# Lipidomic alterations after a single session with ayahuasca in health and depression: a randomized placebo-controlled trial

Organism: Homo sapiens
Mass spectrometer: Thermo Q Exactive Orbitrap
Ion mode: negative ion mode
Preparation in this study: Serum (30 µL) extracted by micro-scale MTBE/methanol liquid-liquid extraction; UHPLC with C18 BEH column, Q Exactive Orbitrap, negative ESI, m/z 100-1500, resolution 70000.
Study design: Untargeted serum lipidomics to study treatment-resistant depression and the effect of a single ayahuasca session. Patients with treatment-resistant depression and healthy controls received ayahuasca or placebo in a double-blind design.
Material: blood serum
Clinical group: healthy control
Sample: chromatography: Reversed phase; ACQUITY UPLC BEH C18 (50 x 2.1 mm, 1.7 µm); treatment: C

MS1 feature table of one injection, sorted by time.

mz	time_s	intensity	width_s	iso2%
165.0407	353	8.0e4	21	-
472.9174	353	6.8e4	6	-
274.9620	353	8.9e4	39	-
131.0614	353	8.3e4	20	-
301.0773	353	7.6e4	7	-
141.0112	354	2.8e5	11	-
146.9595	354	1.3e5	12	-
508.3566	354	8.0e4	26	-
412.8737	354	7.5e4	62	-
100.9336	354	7.3e4	10	-
183.0331	355	8.2e4	7	-
127.9964	355	7.8e4	21	-
343.1760	355	7.2e4	15	-
492.2468	355	6.9e4	20	-
513.3027	355	6.6e4	6	-
396.1462	356	6.4e4	7	-
465.3419	357	1.7e5	15	-
146.9719	357	1.5e5	27	-
125.9000	357	1.0e5	24	-
412.9504	357	9.2e4	23	-
290.9059	357	8.1e4	44	-
240.9452	357	7.4e4	7	-
343.0369	357	7.1e4	8	-
189.9794	357	6.9e4	21	-
161.0455	358	8.7e4	31	-
591.2795	358	6.8e4	21	-
129.0193	358	9.1e4	31	-
413.2207	358	8.4e4	20	-
215.1652	358	7.6e4	27	-
234.9286	358	7.3e4	36	-
459.2602	358	7.2e4	5	-
569.2223	358	7.2e4	8	-
221.0666	358	6.7e4	14	-
173.0453	359	7.6e4	10	-
407.2826	359	7.1e4	5	-
172.1060	359	6.7e4	10	-
415.3064	360	1.0e5	6	-
286.9509	360	6.9e4	14	-
141.0114	361	2.5e5	15	-
216.9153	361	8.5e4	10	-
448.8462	361	7.2e4	10	-
213.0768	361	7.1e4	4	-
285.2070	361	7.0e4	4	-
336.9519	361	9.1e4	56	-
122.0247	361	8.8e4	45	-
206.9804	361	8.2e4	40	-
127.0765	361	7.5e4	13	-
201.0768	362	1.0e5	183	-
347.8781	362	8.6e4	79	-
171.0200	363	1.2e5	18	-
140.9862	363	8.0e4	15	-
123.0564	363	7.0e4	21	-
391.3158	364	1.2e5	16	-
275.0263	364	1.1e5	34	-
517.0032	364	7.0e4	11	-
217.0902	364	1.1e5	12	-
141.0626	364	1.1e5	15	-
194.9280	364	9.9e4	99	-
145.0869	364	8.6e4	52	-
216.9858	364	8.2e4	10	-
309.2798	364	7.4e4	4	-
245.1030	364	7.0e4	29	-
361.1866	364	6.6e4	9	-
318.0365	365	9.3e4	7	-
251.1481	365	8.2e4	8	-
161.0455	365	7.2e4	20	-
157.9941	366	7.2e4	24	-
343.1759	367	9.2e4	29	-
173.0454	367	8.2e4	24	-
146.9597	367	1.3e5	4	-
569.2220	367	6.4e4	9	-
141.0118	368	2.6e5	15	-
396.1460	368	7.7e4	10	-
301.1656	369	7.4e4	35	-
359.2074	369	6.5e4	7	-
127.9965	370	8.0e4	12	-
146.9720	370	1.3e5	15	-
406.9360	370	1.0e5	55	-
217.1081	370	8.9e4	27	-
817.5787	370	7.6e4	30	-
224.0232	371	7.4e4	5	-
136.8630	371	7.0e4	4	-
253.1445	371	7.0e4	7	-
435.8606	371	6.5e4	12	-
522.2387	372	7.4e4	28	-
550.8387	372	6.4e4	4	-
356.9769	373	8.3e4	55	-
512.8380	373	7.9e4	4	-
303.1446	373	7.9e4	7	-
283.1914	373	7.1e4	21	-
116.9285	373	6.4e4	4	-
225.1132	374	9.6e4	31	-
186.1579	374	8.6e4	9	-
290.9057	374	7.4e4	5	-
221.0666	374	6.4e4	15	-
336.9518	375	9.6e4	17	-
147.9702	375	7.8e4	14	-
188.9718	375	7.4e4	27	-
217.0199	375	7.4e4	5	-
111.0200	375	6.4e4	12	-
408.8696	376	9.4e4	114	-
229.1079	376	8.3e4	18	-
172.1060	376	7.4e4	12	-
156.9514	376	6.7e4	7	-
319.0337	376	6.7e4	11	-
300.0809	377	9.0e4	62	-
355.0106	377	7.9e4	32	-
313.2386	377	6.4e4	7	-
141.0113	378	2.4e5	15	-
217.0888	378	1.3e5	6	-
146.9597	378	1.2e5	13	-
276.9313	378	1.1e5	156	-
229.1443	378	9.1e4	85	-
116.0798	378	7.6e4	35	-
140.9732	378	1.1e5	13	-
213.1135	378	7.4e4	36	-
423.3842	379	1.0e5	110	-
465.3419	380	1.5e5	18	-
403.3064	380	1.2e5	5	-
176.9809	380	1.0e5	33	-
275.0263	380	8.3e4	32	-
313.1293	380	6.8e4	13	-
153.0921	380	6.7e4	18	-
189.9795	380	6.7e4	10	-
237.9505	381	8.4e4	118	-
245.1029	381	6.7e4	7	-
147.0134	381	6.6e4	21	-
391.3052	381	8.1e4	19	-
298.1565	381	6.5e4	18	-
141.0116	382	2.6e5	10	-
183.0046	382	8.7e4	49	-
300.2625	382	8.2e4	58	-
512.8388	382	6.4e4	4	-
554.3464	383	2.6e5	10	-
285.2073	383	9.1e4	34	-
424.8561	383	8.3e4	48	-
229.0447	383	7.7e4	17	-
169.1233	383	6.6e4	7	-
230.9343	383	6.7e4	7	-
146.9598	384	1.4e5	11	-
255.1238	384	8.1e4	45	-
290.9059	384	7.2e4	14	-
492.2466	384	7.1e4	29	-
555.3501	385	8.5e4	10	-
216.9848	385	6.9e4	6	-
524.9828	385	6.8e4	5	-
213.0155	385	6.5e4	18	-
149.0606	386	9.8e4	46	-
329.1604	386	8.2e4	28	-
142.9097	386	8.2e4	32	-
280.2363	386	6.8e4	24	-
146.9719	386	1.6e5	32	-
221.9993	386	9.1e4	68	-
123.0564	386	6.8e4	11	-
301.0775	386	6.4e4	7	-
139.0070	387	8.6e4	67	-
286.9510	387	6.8e4	10	-
217.0199	387	6.8e4	8	-
253.1444	387	6.6e4	13	-
465.3419	388	1.7e5	5	-
141.0612	389	1.2e5	27	-
479.3229	389	7.2e4	60	-
375.2025	389	8.8e4	13	-
369.3010	389	8.1e4	52	-
355.0105	389	7.0e4	10	-
303.1446	389	6.9e4	8	-
225.1494	389	6.6e4	7	-
352.9487	390	8.3e4	12	-
175.0974	390	7.7e4	13	-
127.0764	390	7.2e4	18	-
161.0455	390	7.0e4	5	-
189.9796	390	6.6e4	4	-
193.0868	391	6.8e4	7	-
319.0336	392	7.1e4	9	-
222.9763	392	6.8e4	23	-
122.0249	392	6.7e4	4	-
251.1483	392	7.9e4	20	-
182.9886	392	6.8e4	7	-
333.1554	394	8.3e4	18	-
165.0407	394	8.1e4	18	-
189.0073	394	7.5e4	18	-
517.0030	394	7.2e4	22	-
140.9733	395	1.1e5	12	-
465.3418	395	1.9e5	6	-
378.9848	395	9.2e4	93	-
311.2955	395	8.8e4	10	-
230.0280	395	8.4e4	12	-
218.9632	395	7.1e4	21	-
211.9312	395	6.9e4	6	-
117.0558	396	8.3e4	68	-
391.3056	396	8.0e4	8	-
301.0774	396	7.3e4	4	-
253.1446	396	6.8e4	7	-
239.0938	396	6.5e4	16	-
230.9345	396	6.5e4	7	-
216.9888	397	1.4e5	40	-
316.9250	397	7.0e4	16	-
372.8658	397	6.5e4	5	-
224.0231	397	8.3e4	26	-
522.2386	397	7.9e4	22	-
457.9979	397	7.1e4	20	-
227.0925	397	7.0e4	26	-
167.0714	397	6.8e4	9	-
298.2467	398	7.6e4	9	-
336.9519	399	8.2e4	26	-
469.3108	399	8.1e4	12	-
299.2225	399	7.2e4	6	-
131.0614	399	7.0e4	28	-
403.1968	400	7.1e4	27	-
286.9509	400	6.5e4	17	-
141.0113	400	2.6e5	29	-
146.9596	400	1.3e5	11	-
116.9285	400	7.3e4	9	-
234.9284	401	8.1e4	45	-
123.0564	401	7.6e4	13	-
168.0302	402	1.1e5	33	-
412.8736	402	9.0e4	18	-
161.0455	402	8.0e4	12	-
125.9003	402	7.7e4	9	-
139.0765	402	7.7e4	4	-
171.0664	402	7.2e4	10	-
169.0169	402	7.1e4	57	-
216.9889	403	1.4e5	47	-
547.3111	403	1.1e5	93	-
259.1552	403	7.0e4	15	-
217.0902	403	1.2e5	30	-
357.1918	403	7.7e4	13	-
405.2744	403	7.0e4	7	-
591.2793	403	6.8e4	16	-
361.1869	404	7.6e4	21	-
490.8729	405	9.1e4	39	-
298.1564	405	8.6e4	15	-
289.1292	405	6.7e4	8	-
149.0093	406	7.9e4	29	-
209.0043	406	7.5e4	27	-
215.1652	406	6.6e4	9	-
217.0868	407	1.4e5	53	-
146.9597	407	1.3e5	8	-
356.9772	407	9.1e4	18	-
817.5796	407	7.4e4	7	-
365.8886	408	1.2e5	110	-
318.0367	408	1.1e5	47	-
129.0193	408	9.4e4	30	-
173.0454	408	8.2e4	24	-
175.0974	408	7.8e4	15	-
225.1133	409	8.6e4	24	-
508.3566	409	7.8e4	9	-
159.1026	409	1.1e5	10	-
352.9486	409	7.9e4	8	-
280.2362	410	6.8e4	13	-
219.9990	411	1.1e5	24	-
597.2557	411	6.7e4	6	-
141.0615	411	1.3e5	24	-
275.0263	411	9.4e4	18	-
255.9604	411	8.1e4	14	-
407.2650	411	7.3e4	20	-
465.5739	411	7.2e4	50	-
171.0664	411	6.9e4	8	-
444.8636	412	7.0e4	13	-
555.3023	412	6.8e4	11	-
145.0869	412	6.6e4	8	-
465.3419	413	1.7e5	16	-
131.0713	413	1.0e5	18	-
243.1600	413	9.3e4	85	-
245.1030	413	7.3e4	24	-
182.9887	413	6.5e4	6	-
146.9598	414	1.3e5	34	-
217.1080	414	1.1e5	27	-
391.3056	414	7.6e4	40	-
188.9718	414	6.5e4	18	-
118.0411	414	9.7e4	69	-
127.9965	414	8.3e4	58	-
165.0407	414	7.6e4	21	-
371.1703	414	7.3e4	39	-
283.1916	414	7.2e4	7	-
424.8561	416	9.3e4	39	-
290.9059	416	8.5e4	30	-
233.9785	416	8.1e4	69	-
253.1444	416	7.9e4	13	-
301.1292	416	7.7e4	27	-
117.0193	416	6.6e4	12	-
211.9312	417	7.2e4	11	-
298.2467	417	7.3e4	17	-
332.8837	417	7.1e4	14	-
259.1187	417	7.0e4	10	-
175.0975	417	6.8e4	7	-
161.0454	417	6.5e4	4	-
146.9715	418	1.4e5	18	-
406.9360	418	1.1e5	6	-
125.0431	419	9.0e4	103	-
249.1495	419	7.9e4	13	-
375.2024	419	7.4e4	5	-
146.9184	419	7.3e4	84	-
333.1554	419	7.0e4	5	-
225.1133	420	7.6e4	10	-
149.0094	420	6.9e4	23	-
113.0244	420	6.5e4	9	-
141.0111	421	2.6e5	21	-
311.2955	421	6.9e4	12	-
543.2300	421	6.5e4	10	-
184.0979	422	6.9e4	5	-
259.1552	423	6.7e4	21	-
636.3490	423	1.8e5	11	-
274.9621	423	9.7e4	11	-
257.2394	423	8.5e4	32	-
369.3010	423	8.0e4	18	-
568.2260	423	6.7e4	4	-
111.0200	423	6.7e4	7	-
375.1659	423	6.7e4	18	-
393.2781	424	8.4e4	4	-
183.0047	424	8.3e4	30	-
347.8781	424	8.2e4	40	-
219.9990	424	7.7e4	10	-
294.1792	424	6.5e4	14	-
234.9288	425	7.3e4	13	-
415.2334	425	6.9e4	16	-
303.1450	425	6.8e4	8	-
459.2602	425	8.9e4	6	-
251.1481	425	6.5e4	21	-
412.9503	426	8.2e4	63	-
229.1079	426	8.1e4	38	-
300.0810	426	8.1e4	27	-
361.0119	426	7.6e4	8	-
572.8046	426	7.1e4	20	-
229.1443	426	6.6e4	17	-
123.0563	428	6.4e4	10	-
134.8651	428	1.5e5	158	-
372.8655	428	8.3e4	35	-
172.1060	428	7.6e4	4	-
217.1080	428	7.0e4	16	-
169.0169	428	6.8e4	10	-
223.7982	428	6.5e4	10	-
202.0294	429	2.2e5	10	-
357.1918	429	9.7e4	24	-
183.0330	429	7.9e4	28	-
539.3457	429	7.9e4	7	-
257.1760	429	6.9e4	4	-
465.3419	430	1.7e5	22	-
216.9157	430	1.1e5	35	-
413.2194	430	6.5e4	7	-
146.9718	431	1.4e5	16	-
186.1135	431	9.6e4	119	-
457.9984	431	7.9e4	26	-
140.9862	431	7.8e4	33	-
182.9885	431	7.3e4	14	-
116.0798	431	6.7e4	11	-
283.1916	431	8.3e4	4	-
117.0557	432	9.0e4	40	-
230.0280	432	8.3e4	42	-
142.0120	432	7.4e4	89	-
136.0165	432	6.7e4	4	-
213.0156	432	6.6e4	15	-
216.9182	433	1.3e5	44	-
255.1238	433	9.9e4	65	-
161.0455	433	8.0e4	22	-
300.2626	433	7.8e4	36	-
369.3010	433	7.4e4	18	-
256.9579	433	6.7e4	6	-
513.3031	433	6.6e4	7	-
211.9313	433	6.4e4	6	-
141.0112	434	2.7e5	34	-
418.9128	434	8.1e4	27	-
197.9631	434	2.2e5	19	-
141.0626	434	1.2e5	10	-
217.0902	434	1.0e5	13	-
147.9701	434	8.0e4	13	-
224.0231	434	7.7e4	18	-
127.0764	434	7.2e4	17	-
259.1188	435	1.0e5	13	-
442.8664	436	1.1e5	9	-
555.3023	436	7.8e4	7	-
294.1792	436	7.2e4	5	-
253.1443	436	7.1e4	37	-
116.9285	436	7.0e4	25	-
580.3619	437	3.9e5	10	-
136.8630	437	9.4e4	44	-
188.9717	437	8.5e4	22	-
227.0923	437	7.2e4	14	-
149.0607	437	6.7e4	12	-
146.9718	437	1.4e5	10	-
122.0248	437	6.4e4	13	-
229.0446	438	7.1e4	41	-
245.1030	438	6.9e4	24	-
298.1564	438	6.8e4	22	-
375.1660	438	6.7e4	5	-
407.2652	439	7.0e4	13	-
471.2626	439	6.6e4	6	-
316.9248	439	7.9e4	30	-
225.1494	439	6.8e4	20	-
361.0118	440	8.1e4	24	-
423.3843	440	7.6e4	14	-
267.2329	441	9.9e4	17	-
303.1451	441	7.6e4	6	-
406.9360	441	7.2e4	25	-
285.2072	442	7.9e4	11	-
625.2370	442	7.1e4	15	-
313.1297	442	6.8e4	6	-
344.9988	443	1.1e5	93	-
234.9287	443	7.0e4	21	-
223.7980	443	6.6e4	9	-
